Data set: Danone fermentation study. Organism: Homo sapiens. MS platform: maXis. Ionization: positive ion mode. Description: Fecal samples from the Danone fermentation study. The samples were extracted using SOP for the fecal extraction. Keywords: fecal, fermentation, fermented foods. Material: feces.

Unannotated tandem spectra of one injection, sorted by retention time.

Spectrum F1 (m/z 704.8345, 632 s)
peak_mz	RelativeIntensity
704.8337	100.0
699.1641	24.2
679.4583	37.9
563.3797	30.2
505.3362	25.1
496.3317	23.8
467.3073	26.4
447.2909	33.7
438.2901	25.8
389.2548	31.2
365.1356	48.2
325.2184	24.8
267.1782	28.4
215.1474	23.5
186.1256	26.5
117.0907	28.9
99.0799	27.3
81.0309	23.6

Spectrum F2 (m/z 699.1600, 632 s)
peak_mz	RelativeIntensity
679.4697	55.0
621.4163	39.5
563.3718	35.6
505.3264	41.6
467.3101	48.1
447.2959	95.2
438.2917	81.3
417.2678	42.6
409.2701	100.0
389.2528	54.3
325.2173	30.9
302.2092	31.6
244.1636	31.1
215.1460	37.8
186.1237	62.0
175.1330	37.5
117.0895	51.9
87.0428	38.7

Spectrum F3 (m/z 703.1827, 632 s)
peak_mz	RelativeIntensity
679.4612	95.6
621.4188	62.6
563.3793	65.1
505.3356	57.0
496.3330	57.5
467.3094	63.7
447.2984	61.4
438.2869	54.7
409.2727	72.2
389.2495	65.3
380.2452	61.1
306.2090	55.4
305.8732	54.0
267.1791	60.7
247.8308	60.0
175.1331	75.7
117.0913	100.0
99.0800	65.3

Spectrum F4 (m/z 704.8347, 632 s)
peak_mz	RelativeIntensity
704.8353	100.0
679.4622	25.8
563.3785	19.6
525.3530	19.8
496.3300	21.7
467.3079	23.8
447.2939	22.4
438.2887	19.3
409.2660	22.6
389.2537	19.6
365.1369	42.7
325.2191	20.9
305.8723	32.1
247.8310	26.6
175.1328	22.4
157.1203	19.2
117.0910	20.9
99.0806	28.8

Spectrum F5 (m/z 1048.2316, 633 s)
peak_mz	RelativeIntensity
1048.2333	100.0
1046.7125	15.0
1046.2578	8.5
1045.7528	10.3
1045.2563	11.5
1045.0938	1.1
1044.7266	4.9
1044.2239	3.8
1024.2065	1.1
1023.6938	1.4
911.6248	1.8
853.5917	2.3
795.5431	2.2
737.5150	2.2
679.4619	1.8
563.3865	1.4
505.3369	2.2
389.2549	1.6

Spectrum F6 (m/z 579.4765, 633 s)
peak_mz	RelativeIntensity
579.4766	100.0
577.5136	12.2
577.4328	6.3
577.3478	6.5
576.4172	9.2
560.5105	8.3
520.9805	6.1
518.8999	8.8
494.7822	6.3
487.0102	6.3
345.2036	6.5
337.1146	8.3
296.2030	6.8
295.2071	30.4
262.2552	8.8
250.1931	6.1
209.1020	6.1
109.1012	5.9

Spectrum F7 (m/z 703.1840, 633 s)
peak_mz	RelativeIntensity
679.4636	72.9
621.4187	70.3
563.3769	66.3
505.3386	61.7
496.3316	76.5
467.3116	68.5
447.2968	89.1
438.2901	80.7
409.2685	86.4
389.2503	78.7
380.2408	55.7
365.1351	73.3
363.9145	57.5
215.1466	59.3
175.1334	63.4
117.0910	100.0
99.0806	73.8
87.0442	65.2

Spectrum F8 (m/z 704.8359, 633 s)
peak_mz	RelativeIntensity
704.8365	100.0
699.4960	23.2
698.8240	22.5
679.4623	45.9
621.4123	23.1
563.3729	22.9
505.3351	26.4
467.8116	30.0
467.3073	22.8
438.2914	24.1
389.2534	38.6
365.1358	49.8
305.8717	22.9
267.1765	26.4
215.1463	27.1
157.1234	29.2
117.0921	33.9
99.0814	25.5

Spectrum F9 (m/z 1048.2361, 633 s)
peak_mz	RelativeIntensity
1048.2316	100.0
1046.7115	13.4
1046.2521	6.4
1045.7606	10.0
1045.2445	9.4
1044.7239	3.1
1044.2379	2.5
1027.7128	1.6
911.6199	1.5
853.5773	1.9
795.5414	2.1
737.5028	3.1
679.4586	2.6
621.4194	2.5
505.3456	2.9
447.2941	2.0
117.0927	1.6
87.0416	1.5

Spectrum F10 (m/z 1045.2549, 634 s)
peak_mz	RelativeIntensity
1045.2566	100.0
1023.7087	14.7
911.6578	11.3
855.5938	12.9
854.5703	12.0
853.5844	26.1
795.5526	21.1
737.5054	26.9
680.4659	11.7
679.4623	18.4
621.4178	26.3
564.3876	11.3
563.3896	15.6
389.2603	14.7
157.1249	12.8
115.0768	13.2
99.0798	17.7
87.0444	38.1

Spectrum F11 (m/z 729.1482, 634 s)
peak_mz	RelativeIntensity
727.5794	21.5
727.4824	37.0
726.5915	37.5
726.5148	9.4
726.1584	12.0
725.8237	21.8
725.5897	53.9
725.4908	21.6
725.1587	11.5
707.1540	41.8
706.8173	55.6
706.4877	93.5
706.1503	100.0
705.7910	7.3
687.4466	10.0
686.4489	40.6
685.4403	60.7
391.2457	7.6

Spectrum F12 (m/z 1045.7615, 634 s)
peak_mz	RelativeIntensity
1045.7570	100.0
1044.2300	21.7
1042.7880	8.6
1027.7126	7.3
969.6800	8.5
911.6301	15.3
854.5831	7.4
853.5803	8.7
795.5524	8.8
738.5053	8.2
737.5020	18.2
679.4659	14.6
621.4126	9.3
563.3765	10.9
389.2451	9.1
117.0905	13.1
99.0820	14.5
87.0453	7.2
